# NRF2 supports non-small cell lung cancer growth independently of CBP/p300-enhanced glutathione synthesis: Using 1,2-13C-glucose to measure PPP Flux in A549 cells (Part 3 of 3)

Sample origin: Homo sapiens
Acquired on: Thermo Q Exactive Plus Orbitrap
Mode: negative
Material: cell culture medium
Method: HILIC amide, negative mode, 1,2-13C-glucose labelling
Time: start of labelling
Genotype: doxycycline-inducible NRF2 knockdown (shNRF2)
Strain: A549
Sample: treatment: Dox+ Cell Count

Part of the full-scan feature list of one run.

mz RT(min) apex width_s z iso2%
125.899 6.66 2.0e5 3 - -
60.001 6.66 1.5e5 4 - -
243.368 6.66 1.4e5 2 - -
116.933 6.67 3.6e5 2 - -
364.562 6.67 9.1e4 11 - -
136.990 6.67 5.7e5 22 - -
132.867 6.67 8.7e4 2 - -
288.291 6.68 1.2e5 3 - -
123.901 6.69 5.1e5 16 - -
143.020 6.69 8.0e4 26 - -
115.039 6.69 5.4e5 73 1 -
116.933 6.69 3.5e5 8 - -
116.929 6.69 3.2e5 2 - -
76.969 6.69 1.6e5 7 - -
217.011 6.69 1.6e5 7 - -
116.924 6.69 1.1e5 4 - -
154.939 6.70 1.1e5 2 - -
377.062 6.70 4.3e5 48 - -
61.972 6.70 2.0e5 2 - -
116.887 6.70 1.3e5 2 - -
172.885 6.70 9.5e4 2 - -
168.066 6.70 7.9e4 10 - -
169.876 6.70 8.4e4 5 - -
155.063 6.71 1.2e5 5 - -
116.968 6.71 1.6e5 5 - -
288.040 6.71 1.0e5 3 - -
173.031 6.71 9.8e4 5 - -
388.561 6.71 9.0e4 1 - -
469.885 6.71 8.3e4 2 - -
279.997 6.71 8.3e4 19 - -
96.968 6.72 1.3e6 3 - -
377.731 6.72 1.7e5 3 - -
383.568 6.72 1.0e5 3 - -
125.899 6.73 1.6e5 6 - -
282.545 6.73 1.5e5 4 - -
116.886 6.74 1.6e5 5 - -
282.796 6.74 1.0e5 6 - -
114.933 6.74 1.0e6 4 - -
99.924 6.74 2.0e5 11 - -
154.938 6.74 1.2e5 3 - -
137.026 6.77 9.8e4 10 - -
62.003 6.77 2.1e5 3 - -
116.968 6.77 1.5e5 5 - -
125.899 6.78 1.9e5 3 - -
96.968 6.78 1.1e6 3 - -
121.029 6.78 3.9e5 2 - -
61.972 6.79 1.9e5 2 - -
116.923 6.79 1.4e5 10 - -
116.887 6.79 1.3e5 2 - -
154.940 6.79 1.1e5 2 - -
172.949 6.79 1.0e5 8 - -
172.885 6.79 8.7e4 2 - -
76.969 6.80 1.4e5 3 - -
155.063 6.80 1.2e5 5 - -
173.031 6.80 1.0e5 5 - -
172.949 6.82 1.1e5 2 - -
125.899 6.82 1.7e5 3 - -
116.886 6.82 1.6e5 3 - -
116.933 6.83 3.7e5 1 - -
172.883 6.83 1.1e5 2 - -
136.990 6.83 5.6e5 11 - -
96.968 6.85 1.0e6 3 - -
383.317 6.85 1.7e5 4 - -
155.063 6.85 1.2e5 5 - -
173.030 6.85 1.1e5 5 - -
169.876 6.85 1.0e5 4 - -
125.899 6.86 2.2e5 2 - -
60.031 6.86 1.6e5 5 - -
60.014 6.87 8.5e4 3 - -
172.951 6.87 8.3e4 2 - -
305.023 6.87 8.1e4 21 - -
172.949 6.88 1.0e5 4 - -
116.968 6.89 1.6e5 5 - -
282.796 6.89 8.9e4 1 - -
116.933 6.89 3.7e5 2 - -
282.545 6.89 1.7e5 2 - -
80.973 6.89 1.1e5 3 - -
99.924 6.90 1.8e5 9 - -
116.933 6.91 3.6e5 1 - -
76.969 6.91 1.8e5 5 - -
116.886 6.91 1.6e5 4 - -
116.923 6.91 1.4e5 7 - -
125.899 6.92 1.7e5 4 - -
116.933 6.93 3.9e5 2 - -
173.030 6.93 9.9e4 3 - -
60.031 6.93 1.6e5 3 - -
511.090 6.93 1.0e5 3 - -
116.968 6.94 1.8e5 3 - -
155.063 6.94 1.4e5 3 - -
184.009 6.94 8.4e4 10 - -
288.040 6.94 8.4e4 7 - -
125.899 6.95 1.8e5 2 - -
364.562 6.95 9.6e4 2 - -
60.019 6.95 2.0e5 1 - -
282.796 6.95 1.1e5 5 - -
155.007 6.96 1.5e5 92 - -
96.968 6.97 9.7e5 3 - -
76.969 6.97 1.5e5 2 - -
116.923 6.97 1.3e5 5 - -
154.938 6.97 1.3e5 5 - -
